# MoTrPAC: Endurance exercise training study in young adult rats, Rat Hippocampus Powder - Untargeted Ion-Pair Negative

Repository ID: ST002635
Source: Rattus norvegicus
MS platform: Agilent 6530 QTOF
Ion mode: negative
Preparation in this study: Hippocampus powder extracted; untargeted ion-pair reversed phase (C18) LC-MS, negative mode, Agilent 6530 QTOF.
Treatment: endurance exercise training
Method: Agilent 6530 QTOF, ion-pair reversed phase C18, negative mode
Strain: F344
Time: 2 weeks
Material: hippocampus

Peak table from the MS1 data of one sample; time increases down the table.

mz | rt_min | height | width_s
725.324 | 15.54 | 1.4e3 | 5
1116.104 | 15.54 | 1.4e3 | 5
1109.187 | 15.54 | 1.3e3 | 6
527.327 | 15.54 | 1.0e3 | 5
521.261 | 15.55 | 3.3e3 | 7
606.238 | 15.55 | 2.9e3 | 7
691.216 | 15.55 | 2.4e3 | 5
776.194 | 15.55 | 1.9e3 | 8
946.147 | 15.55 | 1.5e3 | 8
579.439 | 15.55 | 1.5e3 | 5
906.581 | 15.55 | 1.1e3 | 7
555.191 | 15.57 | 3.7e3 | 7
861.171 | 15.57 | 2.0e3 | 6
883.541 | 15.57 | 1.8e3 | 6
881.415 | 15.57 | 1.8e3 | 5
762.503 | 15.57 | 1.8e3 | 5
909.557 | 15.57 | 1.7e3 | 7
557.391 | 15.57 | 1.7e3 | 6
643.143 | 15.57 | 1.4e3 | 6
925.542 | 15.57 | 1.4e3 | 5
63.993 | 15.57 | 1.0e3 | 6
485.144 | 15.59 | 4.7e3 | 7
799.410 | 15.59 | 3.9e3 | 6
549.243 | 15.59 | 3.8e3 | 8
796.434 | 15.59 | 3.6e3 | 6
558.260 | 15.59 | 3.6e3 | 6
558.166 | 15.59 | 2.9e3 | 7
1037.679 | 15.59 | 2.3e3 | 5
1040.654 | 15.59 | 2.2e3 | 5
801.214 | 15.59 | 2.1e3 | 5
637.193 | 15.59 | 2.0e3 | 7
640.169 | 15.59 | 2.0e3 | 6
634.220 | 15.59 | 2.0e3 | 7
487.140 | 15.59 | 1.8e3 | 8
725.144 | 15.59 | 1.7e3 | 5
1031.125 | 15.59 | 1.6e3 | 6
643.235 | 15.59 | 1.5e3 | 4
884.391 | 15.59 | 1.5e3 | 5
793.461 | 15.59 | 1.5e3 | 6
971.168 | 15.59 | 1.4e3 | 6
538.350 | 15.59 | 1.1e3 | 13
966.393 | 15.59 | 1.0e3 | 5
390.267 | 15.60 | 3.7e3 | 6
631.255 | 15.60 | 2.6e3 | 6
716.233 | 15.60 | 2.1e3 | 8
971.863 | 15.60 | 1.5e3 | 9
546.290 | 15.60 | 1.4e3 | 10
471.259 | 15.60 | 1.4e3 | 7
782.568 | 15.60 | 1.2e3 | 7
886.191 | 15.60 | 1.2e3 | 4
339.204 | 15.60 | 1.1e3 | 6
643.298 | 15.60 | 9.9e2 | 9
609.277 | 15.62 | 4.3e3 | 7
511.305 | 15.62 | 4.1e3 | 6
726.390 | 15.62 | 1.4e3 | 7
541.325 | 15.64 | 1.7e3 | 9
812.588 | 15.64 | 1.5e3 | 5
804.215 | 15.64 | 1.0e3 | 10
601.418 | 15.65 | 4.1e3 | 6
925.606 | 15.65 | 4.1e3 | 6
983.648 | 15.65 | 1.1e3 | 7
609.352 | 15.65 | 1.1e3 | 8
402.297 | 15.65 | 1.0e3 | 27
605.456 | 15.67 | 4.0e3 | 6
571.337 | 15.67 | 3.7e3 | 7
947.586 | 15.67 | 3.1e3 | 5
1032.565 | 15.67 | 2.9e3 | 6
629.280 | 15.67 | 2.5e3 | 7
1117.542 | 15.67 | 2.3e3 | 6
626.308 | 15.67 | 1.9e3 | 7
957.633 | 15.67 | 1.3e3 | 7
711.282 | 15.67 | 1.2e3 | 10
364.210 | 15.69 | 3.3e3 | 7
446.212 | 15.69 | 1.3e3 | 7
796.260 | 15.69 | 1.2e3 | 6
389.302 | 15.70 | 4.1e3 | 4
361.236 | 15.70 | 3.4e3 | 7
568.356 | 15.70 | 3.1e3 | 11
564.366 | 15.70 | 2.2e3 | 9
714.256 | 15.70 | 1.3e3 | 8
449.188 | 15.70 | 9.8e2 | 7
567.342 | 15.72 | 4.8e3 | 8
438.297 | 15.72 | 1.8e3 | 5
572.337 | 15.72 | 1.6e3 | 6
634.343 | 15.72 | 1.6e3 | 9
998.169 | 15.72 | 1.5e3 | 5
443.243 | 15.72 | 1.4e3 | 9
1154.408 | 15.72 | 1.3e3 | 5
923.526 | 15.72 | 1.3e3 | 11
947.520 | 15.72 | 1.1e3 | 4
811.597 | 15.74 | 1.5e3 | 39
634.335 | 15.74 | 1.4e3 | 8
472.004 | 15.75 | 1.6e3 | 23
788.614 | 15.75 | 1.2e3 | 30
1124.208 | 15.75 | 1.1e3 | 15
565.369 | 15.75 | 1.1e3 | 8
626.347 | 15.75 | 1.0e3 | 4
480.309 | 15.77 | 4.4e3 | 7
805.441 | 15.77 | 2.6e3 | 7
627.432 | 15.77 | 1.7e3 | 5
